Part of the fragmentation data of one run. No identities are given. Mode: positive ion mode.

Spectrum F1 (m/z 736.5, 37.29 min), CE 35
595.4;100

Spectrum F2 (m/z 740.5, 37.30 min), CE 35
599.4;100

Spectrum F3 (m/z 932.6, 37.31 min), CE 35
508.3;60 | 681.5;14 | 682.4;49 | 757.5;11 | 768.4;13 | 770.7;100 | 858.1;44 | 886.7;29 | 901.4;45 | 904.3;13 | 914.2;19

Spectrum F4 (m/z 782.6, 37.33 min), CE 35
275.3;32 | 319.1;11 | 326.1;42 | 385.8;18 | 439.2;43 | 446.2;15 | 450.3;23 | 476.2;18 | 490.2;28 | 496.9;11 | 502.4;100 | 516.2;13 | 520.3;75 | 526.2;23 | 545.6;29 | 592.4;33 | 597.3;14 | 601.7;22 | 610.1;32 | 641.6;31 | 697.4;10 | 774.1;21

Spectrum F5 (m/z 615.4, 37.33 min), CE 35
207.2;4 | 209.2;3 | 221.3;15 | 233.3;4 | 287.2;7 | 359.2;3 | 363.3;4 | 377.2;4 | 387.3;4 | 389.3;9 | 411.3;5 | 417.3;3 | 427.4;3 | 429.5;4 | 505.3;9 | 509.5;4 | 523.3;100 | 541.3;5 | 557.4;8 | 579.3;10 | 596.8;7 | 597.4;53

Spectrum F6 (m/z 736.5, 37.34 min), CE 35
595.3;100

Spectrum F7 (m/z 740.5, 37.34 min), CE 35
599.4;100

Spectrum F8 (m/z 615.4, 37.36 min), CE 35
203.1;3 | 207.3;3 | 211.2;3 | 221.3;11 | 237.2;3 | 247.3;5 | 261.2;4 | 287.3;4 | 289.2;4 | 363.2;4 | 377.3;3 | 389.3;5 | 411.2;4 | 417.4;3 | 429.4;3 | 505.4;9 | 509.3;7 | 523.4;100 | 541.3;6 | 557.4;9 | 579.5;11 | 597.4;62

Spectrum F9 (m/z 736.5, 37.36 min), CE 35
595.4;100

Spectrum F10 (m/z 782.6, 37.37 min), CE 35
439.2;4 | 443.5;8 | 496.2;4 | 502.4;100 | 510.1;6 | 520.4;37 | 574.3;3 | 599.5;26 | 606.5;6 | 619.3;10 | 707.9;15 | 723.6;6 | 736.3;26 | 746.4;4 | 764.5;7 | 773.4;22

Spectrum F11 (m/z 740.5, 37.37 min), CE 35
599.4;100

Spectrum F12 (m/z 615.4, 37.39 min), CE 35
207.1;3 | 221.2;15 | 223.3;3 | 233.3;4 | 235.2;3 | 237.3;3 | 247.2;4 | 249.1;3 | 285.4;3 | 287.1;7 | 311.2;3 | 363.3;4 | 389.3;5 | 411.4;5 | 457.4;4 | 505.2;9 | 509.4;7 | 523.3;100 | 541.3;5 | 557.3;9 | 579.3;8 | 597.3;53

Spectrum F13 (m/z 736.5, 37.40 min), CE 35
595.4;100

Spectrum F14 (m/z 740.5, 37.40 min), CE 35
599.4;100

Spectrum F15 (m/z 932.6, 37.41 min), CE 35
462.2;39 | 540.5;39 | 560.2;89 | 579.3;20 | 693.7;84 | 847.7;31 | 871.7;100 | 914.8;17

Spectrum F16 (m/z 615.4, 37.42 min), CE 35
195.2;3 | 207.3;3 | 221.3;12 | 237.2;3 | 247.2;3 | 249.1;3 | 287.3;6 | 289.2;3 | 363.3;3 | 377.5;3 | 389.3;6 | 411.3;4 | 417.2;4 | 429.3;5 | 465.3;4 | 505.3;11 | 509.3;6 | 523.3;100 | 541.2;5 | 557.4;6 | 579.4;10 | 597.3;63

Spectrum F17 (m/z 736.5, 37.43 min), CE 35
595.4;100

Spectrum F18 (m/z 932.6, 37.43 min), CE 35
387.6;30 | 475.3;10 | 548.1;26 | 617.1;24 | 682.3;45 | 734.7;38 | 770.8;28 | 771.7;72 | 834.5;12 | 873.3;84 | 876.6;47 | 878.2;100 | 887.5;42 | 914.2;24 | 916.3;67

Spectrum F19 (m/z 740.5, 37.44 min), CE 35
599.5;100

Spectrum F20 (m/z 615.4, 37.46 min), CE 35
209.3;4 | 221.1;11 | 233.2;3 | 247.1;3 | 259.2;3 | 287.3;5 | 297.4;3 | 311.3;3 | 363.2;4 | 373.2;3 | 389.3;7 | 411.2;3 | 417.1;6 | 429.3;4 | 465.4;3 | 505.4;11 | 509.3;9 | 523.2;100 | 541.2;5 | 557.4;9 | 579.3;9 | 597.3;59

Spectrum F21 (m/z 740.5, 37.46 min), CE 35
599.4;100

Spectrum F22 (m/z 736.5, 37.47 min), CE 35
595.3;100

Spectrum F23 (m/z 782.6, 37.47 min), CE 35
286.1;13 | 337.4;10 | 390.5;9 | 452.4;7 | 502.4;100 | 520.3;27 | 521.3;8 | 551.9;18 | 590.1;15 | 605.3;8 | 606.2;9 | 641.3;15 | 642.5;13 | 651.3;8 | 665.3;24 | 672.6;20 | 708.2;10 | 715.3;10 | 736.2;13 | 738.8;15 | 749.8;25 | 764.2;27

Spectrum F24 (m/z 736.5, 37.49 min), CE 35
595.3;100

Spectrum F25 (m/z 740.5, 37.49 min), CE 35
599.3;100

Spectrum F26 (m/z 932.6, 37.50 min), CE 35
343.4;11 | 471.7;42 | 496.2;51 | 577.6;42 | 655.8;100 | 681.4;36 | 708.1;37 | 769.7;16 | 886.2;41

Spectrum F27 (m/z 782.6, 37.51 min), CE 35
379.8;14 | 443.3;19 | 456.1;37 | 474.6;33 | 502.2;100 | 513.9;16 | 520.2;96 | 566.7;57 | 571.2;17 | 596.7;10 | 602.4;25 | 608.6;34 | 616.8;17 | 626.5;27 | 641.6;36 | 652.2;64 | 698.4;13 | 701.2;11 | 738.2;82 | 739.4;9 | 759.1;17 | 762.3;11

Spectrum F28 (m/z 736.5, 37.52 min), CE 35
595.4;100

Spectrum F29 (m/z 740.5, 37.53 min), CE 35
599.4;100

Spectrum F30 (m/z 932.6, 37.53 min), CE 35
441.3;23 | 558.2;10 | 647.2;6 | 649.0;38 | 653.1;17 | 673.3;15 | 676.1;49 | 680.4;13 | 681.4;100 | 734.2;34 | 740.5;49 | 747.2;6 | 769.4;26 | 771.6;8 | 814.1;30 | 818.4;6 | 889.3;12

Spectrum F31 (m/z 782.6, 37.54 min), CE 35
317.1;10 | 355.0;5 | 439.2;8 | 445.2;7 | 497.3;5 | 502.2;45 | 520.4;100 | 576.5;4 | 599.5;8 | 609.4;5 | 638.3;7 | 646.4;18 | 651.8;13 | 672.5;10 | 692.3;5 | 709.0;11 | 722.0;5 | 735.9;8 | 746.1;5 | 762.7;13 | 764.6;18 | 768.0;8

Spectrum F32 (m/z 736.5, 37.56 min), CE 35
595.3;100

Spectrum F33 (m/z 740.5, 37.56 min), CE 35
599.4;100

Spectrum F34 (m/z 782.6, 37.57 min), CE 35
320.7;24 | 373.3;20 | 451.2;25 | 492.5;26 | 498.4;24 | 502.4;35 | 519.6;36 | 520.5;100 | 535.1;18 | 589.9;20 | 597.1;22 | 608.1;18 | 628.5;29 | 633.4;19 | 648.6;21 | 652.2;24 | 686.6;22 | 706.4;63 | 725.6;22 | 736.1;38 | 738.3;30 | 764.6;30

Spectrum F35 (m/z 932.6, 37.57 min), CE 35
313.2;21 | 517.5;74 | 567.0;58 | 647.5;11 | 652.8;100 | 654.3;19 | 655.3;23 | 683.6;41 | 769.9;50 | 770.8;8 | 865.4;24 | 868.5;27 | 914.2;26

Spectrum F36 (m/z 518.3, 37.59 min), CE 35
184.1;100 | 500.3;52

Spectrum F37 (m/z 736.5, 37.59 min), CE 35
595.4;100

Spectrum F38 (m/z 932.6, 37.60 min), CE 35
291.2;30 | 336.4;29 | 362.4;24 | 400.1;58 | 532.2;45 | 610.4;12 | 655.4;100 | 681.4;53 | 695.4;13 | 715.2;46 | 771.3;58 | 834.7;74 | 886.5;47 | 914.4;67

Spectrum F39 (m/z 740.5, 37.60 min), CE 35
599.4;100

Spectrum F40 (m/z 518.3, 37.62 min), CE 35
184.1;100 | 500.4;56

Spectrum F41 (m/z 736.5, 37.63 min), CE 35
595.4;100

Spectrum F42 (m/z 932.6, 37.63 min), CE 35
338.1;82 | 683.3;100 | 717.4;67 | 734.6;54 | 873.5;32

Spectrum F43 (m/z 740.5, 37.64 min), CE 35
599.4;100

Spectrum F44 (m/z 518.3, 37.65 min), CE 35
184.2;100 | 500.3;55

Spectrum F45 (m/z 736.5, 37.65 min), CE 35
595.4;100

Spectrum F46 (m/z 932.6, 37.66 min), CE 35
384.4;19 | 424.4;100 | 477.3;38 | 681.6;9 | 696.6;12 | 715.3;57 | 752.4;26 | 816.9;37 | 875.2;38 | 886.4;18 | 902.1;55

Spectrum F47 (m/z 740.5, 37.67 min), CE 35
599.4;100

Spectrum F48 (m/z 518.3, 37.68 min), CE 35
184.1;100 | 500.3;51

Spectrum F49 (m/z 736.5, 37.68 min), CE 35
595.4;100

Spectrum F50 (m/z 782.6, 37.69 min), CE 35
242.3;6 | 289.4;5 | 395.5;8 | 487.5;8 | 501.2;9 | 502.4;100 | 520.4;30 | 535.3;8 | 556.3;11 | 584.2;16 | 599.6;20 | 609.5;8 | 620.4;8 | 623.7;5 | 651.3;6 | 661.0;13 | 666.8;12 | 736.1;12 | 741.2;8 | 746.4;17 | 751.2;14 | 764.1;8

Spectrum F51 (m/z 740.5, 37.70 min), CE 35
599.4;100

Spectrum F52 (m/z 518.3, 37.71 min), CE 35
184.1;100 | 500.3;56

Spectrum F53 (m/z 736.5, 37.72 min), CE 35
595.4;100

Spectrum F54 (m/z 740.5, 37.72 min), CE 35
599.4;100

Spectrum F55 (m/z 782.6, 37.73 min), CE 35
236.5;6 | 308.4;4 | 443.4;3 | 502.3;100 | 503.4;4 | 514.5;6 | 520.4;20 | 532.3;15 | 588.5;9 | 589.6;3 | 599.3;16 | 620.6;5 | 639.6;4 | 665.3;9 | 667.7;3 | 699.4;7 | 708.5;21 | 720.4;4 | 736.4;3 | 737.7;2 | 754.1;16 | 762.3;14

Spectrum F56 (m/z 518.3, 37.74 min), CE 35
184.2;100 | 500.3;57

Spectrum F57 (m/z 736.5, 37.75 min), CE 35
595.3;100

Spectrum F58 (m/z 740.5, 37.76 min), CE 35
599.4;100

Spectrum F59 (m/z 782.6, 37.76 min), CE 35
242.3;6 | 476.5;11 | 498.3;2 | 502.3;100 | 520.2;33 | 599.6;10 | 622.2;15 | 628.5;9 | 641.6;2 | 651.8;35 | 653.5;3 | 664.4;15 | 707.9;15 | 708.6;4 | 723.5;10 | 736.3;9 | 764.3;8 | 765.4;14

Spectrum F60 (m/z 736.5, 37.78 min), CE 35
595.3;100
